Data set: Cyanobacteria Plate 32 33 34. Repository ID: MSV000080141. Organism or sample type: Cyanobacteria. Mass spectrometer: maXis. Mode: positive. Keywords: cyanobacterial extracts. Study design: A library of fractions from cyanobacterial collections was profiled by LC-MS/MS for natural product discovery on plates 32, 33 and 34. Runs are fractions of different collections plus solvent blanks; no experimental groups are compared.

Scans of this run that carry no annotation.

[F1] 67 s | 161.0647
m/z, relative abundance
115.058, 0.066
117.071, 0.115
143.072, 0.140
144.081, 1.000
145.084, 0.188
161.066, 0.055

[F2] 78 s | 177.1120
m/z, relative abundance
97.993, 0.048
98.992, 0.049
99.990, 0.095
100.968, 0.067
101.003, 0.423
106.999, 0.193
116.005, 1.000
118.009, 0.044
125.010, 0.213
137.002, 0.107
137.995, 0.073
140.014, 0.064
146.007, 0.455
147.005, 0.161

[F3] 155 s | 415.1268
m/z, relative abundance
121.066, 0.191
137.062, 0.044
151.073, 0.050
158.072, 0.086
160.075, 0.104
186.090, 0.146
187.091, 0.148
197.082, 0.050
201.084, 0.041
202.083, 0.052
204.101, 0.100
214.106, 0.042
215.119, 0.061
222.118, 0.111
229.099, 0.165
229.166, 0.046
231.112, 0.533
232.123, 0.106
247.110, 0.061
249.125, 0.074
256.116, 0.063
289.117, 0.043
290.120, 0.069
291.136, 0.069
379.150, 0.234
380.152, 0.108
413.219, 0.043
415.127, 1.000

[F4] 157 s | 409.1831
m/z, relative abundance
144.036, 0.041
409.183, 1.000

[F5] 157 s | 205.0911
m/z, relative abundance
105.070, 0.126
119.003, 0.044
126.045, 0.081
130.062, 0.047
134.096, 0.071
139.049, 0.100
145.017, 0.147
160.075, 0.107
161.067, 0.140
162.973, 0.042
163.029, 0.068
175.075, 0.047
183.078, 0.068
188.107, 0.047
189.039, 0.084
190.121, 0.100
205.089, 1.000

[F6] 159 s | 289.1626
m/z, relative abundance
105.071, 0.053
134.096, 0.059
160.075, 0.032
190.121, 0.068
243.152, 0.027
246.088, 0.050
289.163, 1.000

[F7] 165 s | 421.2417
m/z, relative abundance
121.064, 0.078
134.024, 0.042
136.075, 0.034
138.097, 0.027
142.077, 0.021
150.092, 0.173
151.045, 0.022
151.091, 0.050
174.059, 0.026
178.085, 0.130
179.087, 0.059
185.123, 0.022
190.123, 0.044
203.098, 0.029
206.081, 0.076
207.084, 0.072
235.081, 0.023
244.098, 0.038
263.173, 0.032
283.170, 0.022
291.172, 0.101
292.169, 0.046
309.180, 0.110
310.182, 0.028
358.159, 0.022
419.190, 0.029
419.257, 0.046
421.242, 1.000

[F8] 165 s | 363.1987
m/z, relative abundance
107.049, 0.048
120.084, 0.042
133.083, 0.054
134.095, 0.088
137.046, 0.087
146.061, 0.054
150.089, 0.056
151.050, 0.095
156.085, 0.067
157.112, 0.050
160.074, 0.082
177.108, 0.054
182.080, 0.039
187.088, 0.059
189.103, 0.049
190.121, 0.062
195.079, 0.065
223.090, 0.055
230.100, 0.042
239.151, 0.158
245.124, 0.087
255.115, 0.060
345.164, 0.154
347.191, 0.061
361.134, 0.081
361.189, 0.078
361.228, 0.081
363.199, 1.000

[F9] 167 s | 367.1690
m/z, relative abundance
105.072, 0.069
121.065, 0.082
132.080, 0.055
137.048, 0.093
145.065, 0.077
147.080, 0.041
159.089, 0.049
162.088, 0.045
190.121, 0.076
191.043, 0.071
217.108, 0.073
222.108, 0.092
233.132, 0.049
237.187, 0.060
285.125, 0.084
291.168, 0.044
303.128, 0.043
310.185, 0.044
321.150, 0.063
325.168, 0.043
331.173, 0.062
349.134, 0.119
350.149, 0.068
351.217, 0.042
359.757, 0.068
365.141, 0.050
365.199, 0.060
367.169, 1.000

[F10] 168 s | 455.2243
m/z, relative abundance
120.079, 0.057
121.066, 0.075
133.084, 0.031
137.045, 0.032
150.091, 0.464
151.093, 0.058
161.094, 0.032
163.097, 0.030
178.086, 0.221
184.049, 0.034
186.056, 0.033
199.180, 0.031
206.081, 0.061
207.082, 0.032
212.048, 0.031
229.156, 0.059
230.157, 0.039
297.160, 0.075
305.153, 0.046
309.179, 0.065
310.182, 0.056
325.156, 0.263
326.157, 0.109
326.244, 0.033
419.224, 0.034
423.186, 0.042
453.194, 0.035
455.225, 1.000

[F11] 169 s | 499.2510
m/z, relative abundance
140.106, 0.040
149.083, 0.134
168.101, 0.036
198.974, 0.318
200.974, 0.175
228.002, 0.478
229.008, 0.074
230.001, 0.429
233.148, 0.039
251.144, 0.036
255.997, 0.243
256.999, 0.038
257.994, 0.155
283.991, 0.186
285.991, 0.191
349.185, 0.087
350.184, 0.045
352.186, 0.037
369.082, 0.332
370.081, 0.102
370.194, 0.047
371.079, 0.244
372.078, 0.041
387.091, 0.171
389.090, 0.138
465.270, 0.073
483.279, 0.047
499.252, 1.000

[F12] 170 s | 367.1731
m/z, relative abundance
105.069, 0.069
137.046, 0.029
261.131, 0.739
262.134, 0.105
365.181, 0.059
365.225, 0.026
367.174, 1.000

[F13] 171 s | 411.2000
m/z, relative abundance
180.112, 0.125
181.117, 0.068
228.003, 0.020
305.158, 0.637
306.163, 0.089
408.226, 0.062
409.230, 0.125
411.200, 1.000

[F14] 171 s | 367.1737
m/z, relative abundance
105.068, 0.060
121.066, 0.097
127.112, 0.030
137.049, 0.025
157.107, 0.026
161.136, 0.039
227.998, 0.027
230.003, 0.027
261.132, 0.813
262.134, 0.064
287.104, 0.029
304.163, 0.027
365.184, 0.055
367.174, 1.000

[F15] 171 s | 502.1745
m/z, relative abundance
134.072, 0.046
148.076, 0.046
163.099, 0.139
212.992, 0.348
214.989, 0.348
215.994, 0.051
242.018, 0.811
243.021, 0.111
244.016, 1.000
245.019, 0.116
270.013, 0.419
271.015, 0.063
272.011, 0.436
273.012, 0.059
298.008, 0.383
299.011, 0.051
300.007, 0.531
301.009, 0.067
383.098, 0.312
384.100, 0.082
385.096, 0.492
386.098, 0.101
387.092, 0.237
388.095, 0.057
389.090, 0.377
390.093, 0.051
393.209, 0.077
499.251, 0.093

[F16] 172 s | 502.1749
m/z, relative abundance
134.073, 0.044
148.076, 0.044
163.099, 0.158
212.992, 0.318
214.990, 0.370
242.019, 0.837
243.022, 0.103
244.017, 1.000
245.020, 0.110
270.013, 0.401
271.015, 0.051
272.011, 0.404
273.014, 0.042
298.008, 0.347
299.011, 0.037
300.006, 0.446
301.009, 0.049
371.079, 0.038
383.098, 0.269
384.101, 0.058
385.095, 0.400
386.098, 0.061
387.092, 0.205
388.095, 0.050
389.090, 0.255
390.092, 0.046
393.211, 0.076
499.251, 0.054

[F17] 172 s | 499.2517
m/z, relative abundance
134.072, 0.040
162.091, 0.033
163.099, 0.131
212.991, 0.406
214.990, 0.233
242.019, 1.000
243.021, 0.083
244.016, 0.805
245.019, 0.038
270.013, 0.442
271.016, 0.050
272.011, 0.262
298.008, 0.480
299.010, 0.051
300.007, 0.329
369.080, 0.044
371.078, 0.036
383.098, 0.440
384.100, 0.076
385.095, 0.306
387.092, 0.273
388.094, 0.038
389.091, 0.201
393.210, 0.174
499.251, 0.214

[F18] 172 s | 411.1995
m/z, relative abundance
105.071, 0.056
106.077, 0.035
153.120, 0.034
160.006, 0.031
180.113, 0.121
181.115, 0.067
182.082, 0.039
190.125, 0.044
226.119, 0.058
233.130, 0.045
234.111, 0.033
238.020, 0.035
239.124, 0.028
261.132, 0.046
305.119, 0.041
305.157, 0.867
306.160, 0.121
334.082, 0.039
392.220, 0.034
408.226, 0.152
409.144, 0.050
409.229, 0.326
411.199, 1.000

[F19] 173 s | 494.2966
m/z, relative abundance
107.048, 0.136
133.086, 0.111
134.095, 0.040
140.108, 0.049
150.087, 0.051
177.114, 0.127
190.120, 0.062
212.991, 0.051
221.140, 0.043
228.002, 0.096
242.017, 0.081
243.016, 0.047
265.164, 0.072
272.008, 0.086
283.176, 0.054
298.007, 0.047
334.169, 0.047
339.029, 0.063
360.166, 0.059
360.228, 0.052
367.030, 0.102
371.228, 1.000
372.230, 0.248
373.238, 0.062
387.092, 0.041
393.200, 0.046
476.189, 0.048
494.293, 0.260

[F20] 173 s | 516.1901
m/z, relative abundance
134.073, 0.062
163.100, 0.195
212.992, 0.420
213.994, 0.056
214.990, 0.531
215.992, 0.059
242.019, 0.987
243.021, 0.137
244.018, 1.000
245.019, 0.157
254.001, 0.059
270.013, 0.746
271.016, 0.073
272.011, 0.619
273.014, 0.062
298.009, 0.650
299.011, 0.091
300.007, 0.685
301.010, 0.079
383.098, 0.644
384.100, 0.121
385.097, 0.740
386.098, 0.130
401.108, 0.379
402.111, 0.072
403.106, 0.443
404.109, 0.095
516.190, 0.053

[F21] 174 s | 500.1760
m/z, relative abundance
134.072, 0.059
148.076, 0.038
163.099, 0.125
191.094, 0.050
212.991, 0.327
214.989, 0.231
242.018, 1.000
243.021, 0.081
244.016, 0.951
245.018, 0.065
252.003, 0.038
270.013, 0.351
271.016, 0.037
272.010, 0.325
273.014, 0.036
298.008, 0.425
299.009, 0.054
300.006, 0.477
301.009, 0.049
369.080, 0.042
371.079, 0.061
383.097, 0.400
384.099, 0.070
385.095, 0.287
387.091, 0.231
388.094, 0.058
389.090, 0.267
393.211, 0.110

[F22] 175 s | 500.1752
m/z, relative abundance
126.065, 0.072
163.099, 0.118
194.128, 0.534
195.132, 0.114
200.973, 0.081
212.991, 0.275
214.988, 0.236
240.135, 0.124
241.142, 0.226
242.018, 0.876
243.020, 0.074
244.015, 0.688
245.019, 0.071
252.208, 0.051
270.013, 0.383
272.012, 0.231
297.203, 0.142
298.007, 0.338
300.006, 0.254
383.096, 0.391
384.099, 0.084
385.094, 0.273
387.090, 0.256
389.090, 0.226
393.209, 0.070
497.185, 0.159
498.178, 1.000
500.182, 0.064

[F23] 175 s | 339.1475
m/z, relative abundance
105.069, 0.809
122.092, 0.100
131.069, 0.277
144.082, 0.133
148.077, 0.171
149.110, 0.105
177.109, 0.135
185.117, 0.160
190.122, 1.000
191.132, 0.141
217.133, 0.481
235.065, 0.201
251.153, 0.168
309.172, 0.105
320.139, 0.162

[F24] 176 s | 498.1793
m/z, relative abundance
126.066, 0.139
127.074, 0.098
155.117, 0.031
184.070, 0.031
194.130, 1.000
195.134, 0.129
198.975, 0.064
200.974, 0.091
212.992, 0.056
240.135, 0.214
241.142, 0.304
242.018, 0.144
242.145, 0.038
244.016, 0.047
252.206, 0.102
268.167, 0.048
270.012, 0.049
297.205, 0.295
298.007, 0.080
298.209, 0.048
383.096, 0.045
387.091, 0.030
496.181, 0.706
498.180, 0.955

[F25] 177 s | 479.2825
m/z, relative abundance
106.077, 0.015
135.114, 0.019
137.044, 0.023
155.074, 0.016
156.138, 0.017
160.050, 0.019
162.094, 0.014
171.061, 0.016
175.091, 0.019
177.093, 0.015
180.112, 0.074
181.120, 0.029
188.105, 0.022
198.973, 0.016
226.119, 0.023
227.125, 0.042
238.190, 0.020
240.133, 0.020
270.074, 0.014
272.124, 0.021
283.185, 0.028
305.161, 0.027
359.212, 0.015
393.213, 0.028
394.213, 0.018
439.200, 0.019
477.241, 0.030
479.283, 1.000

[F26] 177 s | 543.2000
m/z, relative abundance
113.107, 0.212
140.105, 0.149
141.102, 0.159
158.060, 0.065
163.099, 0.143
198.974, 0.076
228.000, 0.090
229.999, 0.066
242.017, 1.000
243.022, 0.171
244.016, 0.875
245.018, 0.145
270.008, 0.069
272.007, 0.056
315.132, 0.056
382.117, 0.057
384.109, 0.064
401.105, 0.328
403.104, 0.334
404.111, 0.061
410.108, 0.177
411.115, 0.104
412.107, 0.306
437.240, 0.104
526.197, 0.073
541.200, 0.419
541.255, 0.209
543.200, 0.821

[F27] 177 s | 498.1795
m/z, relative abundance
98.071, 0.055
126.065, 0.109
127.073, 0.147
154.098, 0.040
166.135, 0.044
183.136, 0.035
194.129, 0.997
195.133, 0.235
198.974, 0.086
200.973, 0.072
212.992, 0.041
240.135, 0.277
241.141, 0.414
242.018, 0.111
242.144, 0.039
244.015, 0.060
251.197, 0.050
252.206, 0.090
268.165, 0.062
270.011, 0.048
272.009, 0.039
297.205, 0.320
298.008, 0.071
298.209, 0.055
383.096, 0.047
387.089, 0.034
496.181, 0.697
498.179, 1.000

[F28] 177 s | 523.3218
m/z, relative abundance
105.069, 0.045
134.095, 0.042
159.086, 0.028
171.112, 0.030
181.099, 0.027
190.122, 0.062
191.126, 0.043
197.108, 0.134
198.110, 0.094
202.095, 0.028
207.117, 0.030
207.148, 0.067
211.122, 0.212
212.131, 0.059
213.140, 0.234
214.142, 0.039
239.123, 0.036
242.017, 0.027
296.209, 0.032
324.207, 0.438
325.212, 0.105
371.224, 0.027
404.196, 0.027
420.705, 0.030
483.225, 0.029
484.222, 0.034
521.284, 0.038
523.320, 1.000

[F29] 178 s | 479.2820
m/z, relative abundance
105.069, 0.092
127.074, 0.048
148.075, 0.028
177.090, 0.043
180.115, 0.094
198.975, 0.042
201.113, 0.028
204.083, 0.042
227.123, 0.041
238.192, 0.073
239.190, 0.043
242.098, 0.047
315.195, 0.047
327.198, 0.029
381.312, 0.049
393.209, 0.053
424.256, 0.054
451.225, 0.036
464.175, 0.036
464.242, 0.030
477.246, 0.036
477.361, 0.030
479.282, 1.000

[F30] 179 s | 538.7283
m/z, relative abundance
113.074, 0.045
120.079, 0.046
134.095, 0.069
140.109, 0.070
168.102, 0.059
185.091, 0.058
190.122, 0.087
211.123, 0.112
215.123, 0.076
224.100, 0.062
225.135, 0.060
227.154, 0.125
227.999, 0.110
229.011, 0.046
229.998, 0.056
242.019, 0.099
244.019, 0.045
334.174, 0.047
338.222, 1.000
338.275, 0.055
338.339, 0.044
339.226, 0.225
366.215, 0.045
367.219, 0.047
401.103, 0.085
405.199, 0.052
536.261, 0.048
536.414, 0.054

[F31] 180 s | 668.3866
m/z, relative abundance
140.106, 0.575
141.110, 0.098
168.102, 0.760
181.096, 0.092
223.143, 0.100
241.154, 0.089
242.018, 0.079
251.138, 0.409
252.143, 0.187
306.175, 0.080
309.157, 0.079
319.204, 0.107
324.192, 0.211
334.168, 0.074
352.187, 0.592
353.192, 0.102
436.243, 1.000
437.247, 0.153
465.264, 0.198
483.275, 0.099
484.288, 0.076
536.228, 0.073
537.292, 0.270
647.317, 0.085
650.381, 0.111
665.298, 0.075
666.352, 0.074
668.388, 0.149

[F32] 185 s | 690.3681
m/z, relative abundance
134.098, 0.073
170.096, 0.121
174.089, 0.087
174.115, 0.068
187.122, 0.070
261.157, 0.069
273.120, 0.159
291.130, 0.091
308.142, 0.064
309.160, 0.127
310.164, 0.056
346.173, 0.098
347.178, 0.064
348.155, 0.098
349.153, 0.098
386.102, 0.075
392.179, 0.356
393.184, 0.146
398.133, 0.072
435.204, 0.073
481.264, 0.104
488.308, 0.081
505.264, 0.364
506.266, 0.082
559.213, 0.145
560.226, 0.124
577.287, 0.085
690.366, 1.000

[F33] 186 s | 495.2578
m/z, relative abundance
105.069, 0.064
127.034, 0.051
136.110, 0.068
164.130, 0.054
171.065, 0.037
174.114, 0.032
177.111, 0.032
189.054, 0.055
190.117, 0.037
194.124, 0.051
199.092, 0.062
200.095, 0.035
206.054, 0.062
209.101, 0.034
215.122, 0.034
239.154, 0.058
240.132, 0.059
243.118, 0.066
259.115, 0.089
287.143, 0.050
293.067, 0.037
305.154, 0.122
320.118, 0.049
349.182, 0.062
409.253, 0.034
454.210, 0.055
492.254, 0.049
495.256, 1.000

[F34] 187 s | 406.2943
m/z, relative abundance
105.072, 0.033
121.064, 0.052
136.062, 0.060
137.045, 1.000
138.048, 0.084
251.199, 0.033
269.214, 0.037
278.171, 0.067
387.237, 0.048
404.265, 0.077
406.291, 0.095

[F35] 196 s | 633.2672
m/z, relative abundance
140.108, 0.811
168.101, 0.911
169.104, 0.124
186.114, 0.142
197.129, 0.140
224.106, 0.237
228.002, 0.322
229.999, 0.447
231.005, 0.116
251.140, 0.214
334.177, 0.689
352.187, 0.192
381.724, 0.124
436.247, 0.226
437.240, 0.175
447.260, 0.127
493.781, 0.222
504.245, 0.107
519.279, 0.126
565.740, 0.101
566.231, 0.119
608.277, 0.115
621.280, 0.330
621.778, 0.377
622.277, 1.000
622.777, 0.434
623.275, 0.154
623.794, 0.142

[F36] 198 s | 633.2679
m/z, relative abundance
113.070, 0.206
140.107, 1.000
168.101, 0.998
169.104, 0.154
186.113, 0.174
223.142, 0.132
224.105, 0.198
228.003, 0.363
230.000, 0.658
251.138, 0.317
308.159, 0.115
334.177, 0.600
335.179, 0.224
352.185, 0.284
389.087, 0.161
419.263, 0.106
436.242, 0.409
437.244, 0.140
444.760, 0.116
447.262, 0.137
493.781, 0.223
494.283, 0.232
565.735, 0.281
621.274, 0.525
621.779, 0.374
622.278, 0.832
622.779, 0.388
623.276, 0.172

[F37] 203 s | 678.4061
m/z, relative abundance
100.112, 0.247
134.098, 0.041
172.096, 0.121
185.129, 0.126
299.197, 0.659
300.201, 0.131
301.202, 0.080
342.202, 0.042
356.223, 0.056
469.303, 1.000
470.303, 0.351
471.314, 0.079
641.335, 0.046
660.392, 0.068
676.266, 0.048

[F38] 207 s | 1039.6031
m/z, relative abundance
170.148, 0.056
181.131, 0.068
209.130, 0.171
227.160, 0.038
230.154, 0.039
242.020, 0.085
244.018, 0.065
245.021, 0.042
299.194, 0.117
300.198, 0.036
353.087, 0.034
403.106, 0.051
469.301, 0.045
470.301, 0.082
478.134, 0.062
480.133, 0.162
481.127, 0.063
660.405, 0.038
661.386, 0.036
684.401, 0.035
719.428, 0.045
1017.486, 0.060
1019.497, 0.036
1020.486, 0.068
1035.509, 0.087
1036.514, 0.066
1037.503, 0.129
1039.604, 1.000

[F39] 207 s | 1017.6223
m/z, relative abundance
100.111, 0.245
171.112, 0.151
181.132, 0.072
185.129, 0.080
209.126, 0.179
242.014, 0.091
263.137, 0.066
274.142, 0.150
299.197, 1.000
300.202, 0.337
333.177, 0.084
356.217, 0.277
362.208, 0.153
363.210, 0.069
455.277, 0.067
469.301, 0.906
470.307, 0.168
471.310, 0.100
478.133, 0.080
549.326, 0.330
550.332, 0.205
660.394, 0.372
661.392, 0.193
719.434, 0.155
720.430, 0.152
731.412, 0.078
886.526, 0.237
887.530, 0.081

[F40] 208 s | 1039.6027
m/z, relative abundance
171.110, 0.022
181.132, 0.027
209.126, 0.044
210.125, 0.015
227.133, 0.014
242.015, 0.015
244.015, 0.038
299.196, 0.061
356.223, 0.020
362.205, 0.017
441.309, 0.014
469.301, 0.055
470.304, 0.039
478.138, 0.017
479.127, 0.013
480.134, 0.028
481.136, 0.017
550.329, 0.014
660.391, 0.021
661.394, 0.022
662.399, 0.016
719.429, 0.015
1019.498, 0.022
1019.620, 0.017
1035.508, 0.018
1036.509, 0.018
1037.505, 0.039
1039.603, 1.000

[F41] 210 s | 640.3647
m/z, relative abundance
168.100, 0.038
169.098, 0.031
181.049, 0.132
194.076, 0.077
199.057, 0.046
278.100, 1.000
279.102, 0.200
280.109, 0.031
365.225, 0.076
453.275, 0.046
454.274, 0.034
462.284, 0.058
463.280, 0.047
507.145, 0.038
622.349, 0.055
640.366, 0.805

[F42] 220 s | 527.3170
m/z, relative abundance
95.086, 0.089
109.101, 0.047
150.067, 0.085
151.147, 0.101
161.082, 0.056
191.003, 0.068
211.206, 0.442
212.209, 0.094
228.982, 0.090
229.217, 0.148
230.988, 0.082
242.014, 0.113
244.013, 0.126
268.000, 0.048
269.990, 0.078
285.243, 1.000
286.245, 0.264
303.251, 0.486
304.255, 0.112
369.079, 0.082
371.088, 0.093
397.074, 0.139
398.052, 0.048
399.071, 0.146
451.232, 0.076
503.270, 0.051
511.252, 0.112
527.316, 0.120

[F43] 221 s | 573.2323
m/z, relative abundance
95.084, 0.051
107.088, 0.044
119.085, 0.050
121.101, 0.066
129.057, 0.036
149.134, 0.040
151.146, 0.066
163.114, 0.040
195.146, 0.041
205.197, 0.122
224.211, 0.044
226.144, 0.032
233.224, 0.065
243.205, 0.044
251.240, 0.043
261.220, 0.082
279.237, 0.051
335.216, 0.040
337.104, 0.060
376.287, 0.056
377.284, 0.056
394.296, 1.000
395.300, 0.262
396.302, 0.074
412.301, 0.089
413.309, 0.042
554.368, 0.054
573.232, 0.287

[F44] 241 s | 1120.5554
m/z, relative abundance
156.099, 0.078
162.091, 0.064
234.149, 0.706
235.153, 0.072
241.133, 0.072
262.143, 0.813
263.149, 0.158
264.147, 0.051
514.186, 0.059
597.293, 0.059
629.279, 0.041
762.374, 0.049
857.403, 0.130
859.421, 1.000
860.421, 0.425
861.417, 0.218
862.421, 0.078
1120.559, 0.213

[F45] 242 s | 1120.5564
m/z, relative abundance
134.097, 0.044
234.148, 0.445
235.149, 0.090
241.138, 0.057
262.145, 0.694
263.147, 0.101
343.126, 0.056
411.145, 0.094
497.317, 0.040
556.279, 0.042
585.319, 0.059
629.276, 0.049
641.282, 0.062
762.365, 0.044
857.405, 0.125
858.402, 0.079
859.418, 1.000
860.421, 0.601
860.529, 0.060
861.421, 0.222
862.422, 0.075
1120.557, 0.103

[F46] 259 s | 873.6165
m/z, relative abundance
430.293, 0.289
431.296, 0.072
448.304, 1.000
449.307, 0.249
450.311, 0.057

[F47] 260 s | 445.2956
m/z, relative abundance
138.024, 0.076
138.055, 0.108
194.079, 0.110
236.144, 0.061
333.240, 0.452
334.241, 0.048
351.251, 0.041
402.269, 0.035
408.320, 0.075
412.284, 0.045
427.283, 0.060
430.293, 1.000
431.297, 0.196

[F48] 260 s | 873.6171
m/z, relative abundance
430.293, 0.358
431.295, 0.075
448.304, 1.000
449.307, 0.271
450.309, 0.053

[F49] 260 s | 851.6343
m/z, relative abundance
116.070, 0.081
155.105, 0.034
165.165, 0.048
183.174, 0.099
191.178, 0.033
219.210, 0.039
237.218, 0.057
247.242, 0.046
275.237, 0.049
293.247, 0.117
294.249, 0.036
390.298, 0.059
408.310, 1.000
409.313, 0.241
410.315, 0.033
426.322, 0.164
427.323, 0.081

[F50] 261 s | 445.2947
m/z, relative abundance
164.032, 0.068
289.247, 0.034
333.239, 0.243
402.292, 0.052
412.284, 0.040
420.287, 0.059
427.287, 0.096
430.292, 1.000
431.295, 0.148
445.293, 0.061

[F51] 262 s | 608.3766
m/z, relative abundance
136.035, 0.017
138.051, 0.030
183.064, 0.054
183.178, 0.022
194.080, 0.042
246.068, 0.025
333.240, 0.138
334.241, 0.020
412.285, 0.065
430.292, 0.481
431.294, 0.183
432.302, 0.032
437.284, 0.043
448.302, 0.029
449.326, 0.102
450.321, 0.018
469.199, 0.016
493.307, 0.041
494.317, 0.037
516.321, 0.020
590.364, 0.179
591.367, 0.101
592.371, 0.047
606.378, 0.027
608.377, 1.000
